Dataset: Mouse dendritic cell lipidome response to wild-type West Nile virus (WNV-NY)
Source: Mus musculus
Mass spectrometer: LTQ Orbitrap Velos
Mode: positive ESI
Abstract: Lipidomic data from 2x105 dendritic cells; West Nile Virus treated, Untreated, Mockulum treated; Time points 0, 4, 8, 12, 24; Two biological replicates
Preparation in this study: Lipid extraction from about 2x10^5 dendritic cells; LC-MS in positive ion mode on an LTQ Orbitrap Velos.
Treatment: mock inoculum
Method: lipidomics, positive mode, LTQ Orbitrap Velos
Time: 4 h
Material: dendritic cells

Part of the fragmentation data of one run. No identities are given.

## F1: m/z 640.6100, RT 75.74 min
MZ,Intensity
120.923,9.3
127.108,10.9
173.056,11.1
176.808,9.9
203.015,10.0
314.024,12.7
332.894,9.9
369.357,11.9
496.255,12.3
513.093,13.7
527.188,14.3
528.194,18.2
577.465,10.5
583.249,34.2
584.255,100.0
593.719,11.2
620.121,9.8

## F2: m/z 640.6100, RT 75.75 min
MZ,Intensity
204.865,7.1
283.237,16.0
369.398,9.0
385.216,7.7
434.197,16.5
451.504,7.2
469.439,7.0
511.442,8.1
514.540,7.1
528.382,7.2
529.389,14.9
580.723,9.9
583.315,41.6
584.290,100.0
585.275,7.3
622.550,42.0
623.539,64.4
624.578,20.3

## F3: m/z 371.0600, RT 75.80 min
MZ,Intensity
95.086,2.3
109.102,2.5
116.969,19.7
118.985,2.6
135.118,3.4
147.118,3.6
148.121,2.4
159.016,2.2
161.134,3.0
162.137,2.5
192.899,2.3
195.038,100.0
244.216,2.4
260.248,2.7
268.952,7.7
310.999,6.7
329.010,6.6
353.046,2.5

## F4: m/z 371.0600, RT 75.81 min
MZ,Intensity
129.066,13.4
135.094,16.0
147.014,23.0
161.007,18.7
162.161,13.8
194.996,21.2
204.209,14.7
234.247,18.7
243.177,18.8
244.220,28.9
258.222,18.5
259.266,48.7
260.216,21.0
274.229,14.9
288.318,19.2
329.005,100.0
353.139,20.0
355.097,30.5

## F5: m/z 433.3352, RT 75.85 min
MZ,Intensity
92.092,3.6
98.985,86.9
102.086,3.7
112.893,4.0
147.118,16.7
149.025,100.0
156.877,3.6
161.194,3.7
208.957,5.9
210.952,12.7
244.998,16.4
253.747,4.6
321.031,7.7
365.945,4.4
377.094,7.6

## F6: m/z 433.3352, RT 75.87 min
MZ,Intensity
127.074,92.4
141.132,89.6
148.983,20.8
211.039,5.1
274.119,5.9
275.144,85.7
279.150,4.6
289.123,100.0
293.212,37.8
307.322,32.5
319.014,9.7
320.941,40.7
322.998,28.8
345.199,6.4
373.242,9.6
377.116,29.4
415.419,42.8
416.308,17.6

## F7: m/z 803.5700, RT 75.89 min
MZ,Intensity
219.181,100.0
220.188,54.8
221.216,25.9
506.292,4.8
533.663,5.5
549.590,6.2
551.235,7.5
561.404,4.9
591.122,5.6
616.876,7.0
673.697,12.7
677.715,4.7
701.647,6.1
730.656,10.6
731.777,5.5
784.536,15.4
785.761,55.9
786.645,76.5

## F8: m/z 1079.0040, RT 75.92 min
MZ,Intensity
339.222,33.0
423.503,70.4
451.495,59.8
479.560,56.8
507.598,77.5
609.532,37.8
637.598,92.5
651.614,30.0
665.681,60.3
693.643,64.0
721.687,38.6
777.731,81.6
791.677,46.2
805.845,100.0
833.952,60.1
861.739,34.5
917.962,41.5
931.940,44.9

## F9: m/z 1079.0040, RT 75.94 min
MZ,Intensity
423.494,22.9
451.552,31.6
493.578,18.8
507.528,31.5
609.603,43.4
637.637,31.2
665.696,42.5
693.747,31.6
721.798,30.9
749.830,21.0
777.862,21.4
805.817,100.0
833.908,34.7
876.103,20.3
889.949,35.2
903.963,25.6
918.194,20.9
1061.285,20.9

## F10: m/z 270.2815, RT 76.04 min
MZ,Intensity
158.144,100.0
159.055,5.6
170.169,3.4
194.186,3.2
210.181,7.3
224.088,2.1
228.182,3.4
252.297,26.9
253.213,8.1
270.282,49.3

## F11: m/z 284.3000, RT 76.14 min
MZ,Intensity
102.130,4.4
124.119,3.6
150.131,5.2
151.197,3.6
156.173,3.5
157.161,3.7
158.143,13.5
164.201,5.1
172.222,3.1
213.224,3.1
224.205,3.7
247.269,5.8
248.225,26.2
249.219,52.9
252.210,3.3
256.251,7.6
266.214,47.3
267.240,100.0

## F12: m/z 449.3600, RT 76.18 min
MZ,Intensity
99.076,26.2
141.132,82.3
142.120,46.4
149.045,8.2
150.127,8.5
289.097,25.0
290.146,100.0
291.179,86.2
293.242,5.5
307.196,7.6
308.226,21.2
309.226,26.4
389.311,21.5
392.993,5.9
413.489,5.8
431.294,41.1
432.298,13.1
433.153,3.8

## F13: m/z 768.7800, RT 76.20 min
MZ,Intensity
297.312,21.0
298.319,41.4
424.514,17.2
466.708,18.4
480.672,30.0
481.583,24.9
487.392,33.7
495.431,100.0
496.730,17.8
507.704,19.4
508.689,39.6
523.541,53.6
537.605,25.8
551.553,41.3
627.606,33.4
696.588,19.4
750.853,32.7
751.756,47.1

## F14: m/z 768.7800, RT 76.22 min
MZ,Intensity
297.303,27.3
298.350,27.3
381.434,22.2
382.437,26.5
481.587,51.9
487.459,41.1
508.042,34.9
508.716,46.2
509.614,100.0
523.040,28.0
523.659,77.7
536.651,28.8
537.615,84.5
550.529,25.1
551.550,28.9
627.695,19.5
750.905,85.6
751.800,32.2

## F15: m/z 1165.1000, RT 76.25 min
MZ,Intensity
862.065,13.2
862.861,64.2
863.895,100.0
864.776,2.4
890.018,10.6
890.918,56.3
891.883,84.2
892.592,3.7
918.833,2.9
919.934,4.6
1147.179,3.3
1165.102,4.2

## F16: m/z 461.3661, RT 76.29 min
MZ,Intensity
85.076,31.3
113.151,7.9
141.101,69.7
149.008,8.3
155.138,62.6
167.035,2.2
289.102,100.0
303.099,93.7
305.986,3.9
307.223,42.6
308.005,2.5
321.140,27.6
347.223,2.2
375.301,3.4
419.346,2.2
426.396,3.6
443.441,12.0
444.524,3.4

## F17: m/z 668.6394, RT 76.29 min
MZ,Intensity
267.845,4.8
473.156,5.3
509.868,4.9
628.547,5.4
668.636,100.0

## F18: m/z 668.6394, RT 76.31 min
MZ,Intensity
311.267,16.9
369.439,12.9
415.040,12.0
416.147,13.8
417.070,14.5
479.817,15.8
507.436,12.1
553.646,17.3
564.574,12.3
577.883,16.8
613.381,28.8
622.749,19.5
623.476,50.5
624.268,10.6
626.870,12.4
634.578,12.6
650.646,100.0
651.416,70.1

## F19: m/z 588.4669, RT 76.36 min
MZ,Intensity
128.108,100.0
132.098,61.7
137.987,43.5
142.124,86.6
185.778,51.3
209.189,49.4
237.109,51.3
258.904,56.0
273.316,58.2
293.261,79.7
313.146,61.3
479.928,54.4
524.402,51.7

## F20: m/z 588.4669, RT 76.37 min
MZ,Intensity
128.170,19.6
142.123,94.7
233.188,13.4
239.161,10.5
284.036,12.6
289.353,9.9
291.891,10.5
418.298,15.2
427.064,10.4
443.356,13.7
455.526,12.8
461.379,17.6
462.067,12.9
515.530,21.7
543.482,19.6
552.578,15.1
570.499,100.0
571.549,63.0

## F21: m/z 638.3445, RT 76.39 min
MZ,Intensity
337.027,3.5
393.089,9.1
394.092,8.1
470.124,2.2
525.184,9.9
526.187,27.9
581.247,14.0
582.251,100.0

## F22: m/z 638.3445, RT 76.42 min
MZ,Intensity
526.264,3.9
581.314,17.2
582.274,100.0
621.291,44.8

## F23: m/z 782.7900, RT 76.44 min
MZ,Intensity
339.387,33.4
340.394,46.2
367.335,36.5
368.300,36.5
395.423,39.1
396.473,35.6
397.398,35.3
424.515,55.2
425.510,37.5
452.481,75.8
453.520,48.3
480.559,51.8
481.586,78.1
508.547,53.5
523.597,42.7
537.577,100.0
564.379,61.7
765.589,52.2

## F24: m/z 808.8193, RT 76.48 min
MZ,Intensity
311.333,11.9
367.443,46.2
381.467,12.1
395.372,58.6
423.473,100.0
451.460,91.1
479.501,62.9
507.675,30.5
509.614,14.2
521.557,15.1
523.561,15.3
535.608,55.2
537.603,59.3
549.565,27.6
551.659,16.5
563.567,27.2
790.762,39.9
791.753,17.9

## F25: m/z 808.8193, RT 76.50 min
MZ,Intensity
339.412,17.7
367.413,16.8
395.470,42.7
423.453,100.0
437.531,7.6
451.523,43.6
493.670,9.1
507.594,32.4
509.540,11.2
521.636,14.5
523.531,13.8
535.564,42.1
537.575,51.9
549.661,23.4
551.663,7.6
563.652,17.4
790.418,10.5
791.487,19.6

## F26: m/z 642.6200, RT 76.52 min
MZ,Intensity
195.116,9.4
267.270,8.5
307.178,11.3
311.219,10.6
355.304,17.6
397.324,8.8
486.529,23.5
569.664,14.4
582.503,8.3
585.230,10.3
593.482,11.2
606.531,12.3
607.462,49.4
624.666,92.9
625.590,100.0
626.409,16.2
633.645,21.9
635.140,8.3

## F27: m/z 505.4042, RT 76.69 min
MZ,Intensity
239.134,3.8
253.124,8.3
263.308,3.6
282.175,3.5
283.173,7.3
345.271,3.6
415.415,4.0
432.433,7.5
443.533,4.1
445.458,4.2
459.496,3.2
461.518,4.1
477.458,7.1
478.376,10.8
487.511,51.7
488.406,100.0
489.316,4.8
496.931,8.0

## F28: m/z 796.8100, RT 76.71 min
MZ,Intensity
326.323,17.6
354.384,68.1
367.403,21.5
382.458,26.2
383.458,22.5
397.488,17.8
411.491,34.6
424.473,23.3
452.323,52.1
479.560,30.1
480.510,41.1
481.666,53.7
507.608,14.6
509.605,65.1
523.458,100.0
537.667,53.4
551.622,37.3
763.805,15.6

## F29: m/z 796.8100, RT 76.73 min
MZ,Intensity
353.387,21.4
354.331,25.5
368.415,13.3
381.445,18.0
382.465,23.1
409.500,13.5
424.401,23.7
452.454,41.5
453.479,32.4
480.525,36.0
481.540,41.2
495.663,13.9
508.699,27.4
509.604,42.2
523.600,100.0
537.544,55.2
551.643,48.5
779.836,12.8

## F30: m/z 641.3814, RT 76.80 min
MZ,Intensity
195.038,100.0
301.735,65.0
338.132,71.7
367.009,78.5
494.146,56.5
593.912,62.3

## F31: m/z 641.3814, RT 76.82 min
MZ,Intensity
195.068,100.0
267.181,9.9
283.249,5.7
339.354,12.8
354.355,6.3
389.084,7.7
430.769,6.7
517.333,7.0
529.555,8.1
571.824,6.1
584.468,9.3
585.420,14.8
590.773,6.5
599.577,8.4
609.557,6.2
613.591,10.7
623.564,50.3
624.464,50.2

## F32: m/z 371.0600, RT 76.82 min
MZ,Intensity
116.969,13.7
118.985,2.0
159.016,2.8
195.038,100.0
268.952,7.7
310.999,10.1
329.010,13.1
353.047,4.6
371.057,7.3

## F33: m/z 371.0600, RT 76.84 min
MZ,Intensity
111.092,4.2
128.970,15.1
146.986,18.1
175.186,4.5
194.990,21.9
241.176,11.9
244.265,6.6
258.262,8.7
259.127,41.3
260.197,3.9
274.289,4.2
287.284,4.6
288.275,7.5
294.959,8.3
311.044,10.9
328.950,100.0
352.922,20.5
355.033,38.0

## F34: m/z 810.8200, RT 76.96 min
MZ,Intensity
367.326,19.9
368.328,33.6
396.414,38.7
397.387,26.6
424.438,83.2
425.350,56.5
451.528,21.4
452.490,43.1
453.545,45.9
480.557,38.5
481.465,29.0
494.580,14.8
508.546,26.1
509.588,24.9
523.449,21.3
537.477,100.0
551.519,32.0
793.740,29.0

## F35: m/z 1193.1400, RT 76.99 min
MZ,Intensity
889.875,13.9
890.874,59.7
891.875,100.0
892.728,2.2
917.926,3.0
918.920,15.6
920.003,43.7

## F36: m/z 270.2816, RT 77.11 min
MZ,Intensity
123.050,3.0
140.140,3.2
158.184,100.0
194.122,3.6
195.236,2.1
210.097,4.8
228.237,2.3
234.221,7.5
252.265,17.3
253.312,8.1

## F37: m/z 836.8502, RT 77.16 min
MZ,Intensity
395.474,24.0
423.486,87.8
437.478,17.2
451.416,100.0
493.535,10.4
507.586,57.1
521.792,9.8
535.644,18.5
537.542,27.4
549.597,32.6
551.629,31.0
563.634,36.8
565.586,31.9
577.724,17.2
579.629,6.0
778.641,8.2
818.561,6.5
819.832,28.8

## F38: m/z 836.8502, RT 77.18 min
MZ,Intensity
311.315,10.1
367.421,39.1
423.493,94.4
437.485,9.5
451.490,100.0
479.506,85.6
493.659,14.4
507.548,45.3
535.625,17.5
537.664,20.6
549.573,14.9
551.540,9.1
563.667,48.4
565.640,25.2
577.622,20.8
591.742,7.7
818.674,8.2
819.682,17.0

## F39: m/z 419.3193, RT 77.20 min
MZ,Intensity
109.048,5.6
127.136,49.6
141.156,13.4
148.959,27.3
211.094,7.3
261.200,19.7
275.221,100.0
279.197,6.4
285.111,5.5
289.220,8.2
293.181,19.0
307.138,6.9
311.380,5.6
345.288,6.6
359.196,11.4
363.174,9.3
377.373,5.5
401.293,62.6

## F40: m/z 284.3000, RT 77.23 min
MZ,Intensity
142.131,2.7
158.141,10.1
164.138,3.3
165.192,2.7
166.218,2.7
172.179,2.6
178.171,4.0
185.235,4.1
186.179,3.2
224.283,2.9
227.178,2.8
242.236,3.0
247.309,3.2
248.218,19.1
249.202,46.9
256.289,10.9
266.231,41.2
267.275,100.0

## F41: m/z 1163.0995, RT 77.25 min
MZ,Intensity
409.449,2.6
423.494,15.8
437.533,3.4
451.444,6.6
479.482,7.7
693.487,4.1
721.732,12.6
749.833,12.4
777.815,11.9
791.719,5.3
805.878,5.7
819.931,4.1
833.835,3.4
847.932,3.0
861.947,100.0
889.974,55.9
917.898,10.5
1145.340,3.2

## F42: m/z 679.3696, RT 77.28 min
MZ,Intensity
301.267,6.3
311.245,6.5
423.310,10.1
465.667,9.3
483.589,7.8
509.137,6.3
519.327,8.7
525.352,16.9
527.513,6.4
542.311,11.1
567.259,7.4
591.429,10.2
623.620,8.8
659.933,8.2
661.550,89.5
662.611,100.0
670.370,9.6
671.050,7.8

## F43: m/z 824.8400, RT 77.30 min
MZ,Intensity
353.418,19.9
354.372,30.9
355.379,13.7
382.366,30.7
383.419,13.2
410.460,26.5
411.461,12.7
424.472,18.1
466.518,18.7
481.578,31.9
494.578,16.3
508.657,46.9
523.603,21.0
536.715,22.2
537.611,29.8
551.664,100.0
565.584,21.2
807.698,21.9

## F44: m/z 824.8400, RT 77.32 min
MZ,Intensity
353.373,17.3
354.390,26.1
382.383,16.1
410.499,20.6
424.437,28.1
437.465,14.9
451.554,17.9
452.516,31.6
480.534,27.0
507.544,13.4
508.613,49.2
509.559,35.9
523.573,19.6
536.570,15.3
537.521,21.8
551.530,100.0
565.596,13.1
807.013,15.0

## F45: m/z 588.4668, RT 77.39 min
MZ,Intensity
128.108,62.1
142.125,100.0
272.043,54.0
494.178,47.3

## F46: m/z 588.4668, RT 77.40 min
MZ,Intensity
259.190,8.6
283.202,28.6
296.174,10.8
337.180,11.2
390.192,8.3
398.343,9.8
410.868,7.5
431.844,10.5
516.484,9.0
518.528,8.6
528.312,23.6
529.520,10.8
537.402,12.5
545.443,7.5
547.195,8.2
554.782,9.5
570.602,100.0
571.570,84.4

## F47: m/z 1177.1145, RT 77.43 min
MZ,Intensity
367.318,18.1
395.453,17.5
423.368,19.6
451.362,26.7
707.567,22.7
735.669,24.0
763.735,29.3
777.880,24.9
791.692,54.2
805.791,16.4
819.757,26.6
833.855,20.7
847.947,14.6
861.760,18.2
875.914,100.0
889.894,33.8
903.920,49.3
931.859,21.6

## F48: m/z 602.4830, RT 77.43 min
MZ,Intensity
179.079,70.2
249.994,100.0
359.249,64.8
362.019,71.7
472.576,70.7

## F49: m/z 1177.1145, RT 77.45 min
MZ,Intensity
353.389,11.0
423.490,30.4
437.508,12.0
451.539,22.8
507.663,14.5
707.778,16.0
735.802,17.1
763.800,27.4
791.821,33.0
805.805,14.5
819.861,15.0
847.934,18.8
861.895,33.3
876.010,100.0
889.979,28.0
903.942,41.1
917.979,27.4
931.901,13.7

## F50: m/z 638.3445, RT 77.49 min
MZ,Intensity
337.026,3.9
338.026,2.0
393.089,8.7
394.093,7.4
470.126,2.4
525.183,7.9
526.187,28.1
581.247,14.6
582.251,100.0

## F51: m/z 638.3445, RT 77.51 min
MZ,Intensity
526.165,4.5
581.242,14.6
582.244,100.0
583.237,5.4
621.349,16.8

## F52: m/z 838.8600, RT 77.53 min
MZ,Intensity
368.360,22.8
396.377,31.9
423.425,35.4
424.502,100.0
425.471,42.1
451.490,58.2
452.459,96.2
453.462,60.4
479.534,27.5
480.476,63.4
481.547,43.8
508.559,37.9
509.598,29.1
537.533,19.8
551.464,24.1
565.539,29.2
761.584,19.5
791.619,29.9

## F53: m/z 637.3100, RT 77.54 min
MZ,Intensity
393.090,4.7
525.184,17.7
581.248,100.0
637.310,39.5

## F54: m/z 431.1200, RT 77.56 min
MZ,Intensity
98.985,100.0
124.995,2.5
193.824,2.4
208.955,38.5
210.952,18.9
214.050,2.3
248.911,2.0
277.070,2.0
316.928,6.6
320.921,9.9
343.019,4.1
349.340,2.2
361.029,10.4
375.176,5.1
413.081,18.8

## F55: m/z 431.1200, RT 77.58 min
MZ,Intensity
141.138,3.2
147.098,3.6
163.102,3.3
208.985,12.7
211.022,8.6
237.156,38.2
263.219,5.4
271.143,4.6
307.240,4.7
318.978,37.3
321.025,100.0
341.219,3.6
343.032,33.8
371.328,7.0
375.325,32.8
395.440,3.1
413.154,59.8
414.065,16.2

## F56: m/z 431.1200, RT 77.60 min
MZ,Intensity
99.092,3.6
125.075,4.6
209.019,10.5
237.116,43.1
289.234,5.7
311.353,4.6
318.928,46.0
320.868,100.0
321.860,4.7
343.133,17.4
355.189,3.6
359.393,3.7
369.259,3.3
371.241,3.4
375.178,29.2
389.387,3.0
413.125,64.5
414.178,11.2

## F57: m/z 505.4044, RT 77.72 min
MZ,Intensity
201.120,4.4
209.220,7.8
235.234,14.5
245.170,4.4
253.081,4.4
281.164,10.4
283.223,4.8
355.138,6.8
399.879,5.2
407.356,4.3
424.383,6.3
447.288,5.0
462.458,6.2
473.450,5.1
478.340,23.2
487.541,78.5
488.454,100.0
489.131,9.9

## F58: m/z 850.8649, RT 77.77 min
MZ,Intensity
353.348,19.7
367.363,10.6
381.385,48.3
395.427,20.2
409.446,73.7
423.460,55.9
437.434,53.6
451.459,66.9
465.491,88.9
479.525,100.0
493.529,48.0
507.519,93.2
521.524,22.3
535.689,38.6
549.638,10.4
551.581,13.2
577.632,14.7
579.590,8.4

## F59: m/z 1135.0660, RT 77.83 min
MZ,Intensity
451.519,2.0
529.578,2.0
805.948,2.8
833.827,100.0
834.617,2.1
861.878,90.6
889.963,34.5
918.033,4.7

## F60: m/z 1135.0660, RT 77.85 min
MZ,Intensity
806.024,2.1
833.898,89.4
861.945,100.0
889.955,29.4
918.111,3.1
1117.293,2.2

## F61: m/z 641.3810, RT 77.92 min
MZ,Intensity
195.023,100.0
221.106,7.1
267.285,20.3
279.259,13.5
399.168,10.4
424.489,12.2
459.413,25.5
484.660,10.6
523.645,8.1
543.843,9.2
585.322,10.4
599.886,10.0
606.558,10.4
607.570,25.6
622.652,16.2
623.559,75.7
624.451,39.5
631.188,11.1

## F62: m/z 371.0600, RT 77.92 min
MZ,Intensity
116.969,12.9
118.984,2.1
159.016,2.8
195.038,100.0
268.952,8.6
310.999,10.4
329.010,14.2
353.046,4.4
371.057,7.4

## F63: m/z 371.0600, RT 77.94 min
MZ,Intensity
111.067,2.6
129.025,12.9
147.077,10.8
195.026,18.8
203.167,2.6
241.162,12.2
258.132,2.8
259.200,39.8
268.991,3.8
287.068,3.5
295.004,11.6
311.029,8.2
313.214,2.4
329.004,100.0
329.946,3.0
353.038,20.3
354.131,2.2
355.095,26.7

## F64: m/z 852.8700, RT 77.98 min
MZ,Intensity
353.371,33.5
382.410,46.2
396.447,28.8
452.650,38.1
466.445,45.5
467.573,39.1
480.559,54.7
481.516,39.9
494.576,60.6
495.571,36.8
507.606,28.2
508.613,100.0
509.601,42.6
523.579,28.9
536.608,29.1
537.623,47.4
579.652,67.1
852.879,57.1

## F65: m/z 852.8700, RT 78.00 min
MZ,Intensity
381.458,36.7
382.400,66.0
411.503,38.7
438.521,27.1
451.952,29.4
465.536,27.4
466.686,36.4
480.652,62.2
481.483,34.9
494.454,51.0
507.660,43.3
509.557,58.0
536.590,59.3
537.686,66.5
551.627,61.2
565.523,57.2
579.654,100.0
835.892,34.2

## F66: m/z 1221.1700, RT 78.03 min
MZ,Intensity
892.032,2.9
918.015,6.6
918.935,65.2
919.960,100.0
946.998,4.4
948.140,5.2
969.897,8.9
1203.444,2.7

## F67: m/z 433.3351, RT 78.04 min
MZ,Intensity
98.985,63.6
112.923,3.9
113.118,3.9
147.119,6.6
149.024,100.0
161.899,3.1
208.956,7.3
210.953,11.2
244.948,4.3
244.999,20.7
274.115,3.7
283.277,3.7
305.188,3.8
321.029,5.9
375.277,3.4
377.097,5.4
391.186,4.8

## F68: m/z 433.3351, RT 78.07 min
MZ,Intensity
99.136,16.6
127.147,66.2
141.087,44.1
149.019,30.0
209.042,5.0
275.130,87.0
279.263,4.9
289.180,100.0
293.159,31.4
307.214,37.1
319.000,5.3
321.048,28.7
323.014,10.0
324.027,3.9
377.192,30.7
397.378,3.3
415.402,20.3
416.298,14.7

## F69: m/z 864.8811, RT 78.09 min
MZ,Intensity
381.445,3.9
395.459,36.0
396.148,3.1
423.464,59.4
451.514,67.4
452.673,4.2
465.686,4.5
479.478,100.0
493.297,10.7
507.510,48.1
521.593,4.6
535.610,13.2
563.711,3.8
565.363,5.2
591.703,6.9
593.641,4.2
594.340,4.3
605.597,6.9

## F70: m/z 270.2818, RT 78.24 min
MZ,Intensity
158.128,100.0
159.086,3.2
195.075,3.3
196.208,2.2
210.227,10.1
224.166,2.6
234.207,5.1
252.210,9.8

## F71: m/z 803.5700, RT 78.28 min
MZ,Intensity
203.156,5.8
204.153,13.3
219.164,100.0
220.104,94.5
221.112,18.8
422.990,7.6
551.419,7.9
593.520,6.2
729.937,7.4
730.576,11.8
731.943,7.3
743.726,10.2
767.478,8.0
780.946,5.5
785.124,8.7
785.906,51.4
786.563,52.6
795.743,10.3

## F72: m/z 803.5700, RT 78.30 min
MZ,Intensity
203.144,11.0
204.124,8.9
219.153,82.5
220.132,100.0
221.173,11.6
353.357,5.6
380.441,8.1
436.426,6.3
507.360,5.7
673.938,6.4
709.236,9.8
710.321,6.9
729.638,9.2
730.535,19.5
745.593,7.7
784.827,29.3
785.840,48.9
786.576,54.7

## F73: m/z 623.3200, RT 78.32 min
MZ,Intensity
243.208,4.1
271.189,4.2
272.240,8.2
280.138,5.1
335.232,4.5
336.163,4.0
337.118,5.7
361.069,18.6
417.128,85.7
434.213,9.3
435.159,5.6
510.218,11.4
511.171,26.1
565.449,5.4
566.381,18.2
567.298,100.0
605.448,10.7
606.548,4.6

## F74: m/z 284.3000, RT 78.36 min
MZ,Intensity
109.998,3.7
126.093,3.1
129.080,2.9
137.088,3.4
158.162,11.2
164.144,2.9
166.147,3.2
184.239,2.8
200.214,3.6
228.259,3.5
247.302,6.0
248.257,17.2
249.263,47.9
256.273,12.6
266.294,34.0
267.250,100.0
268.057,3.0
284.298,79.2
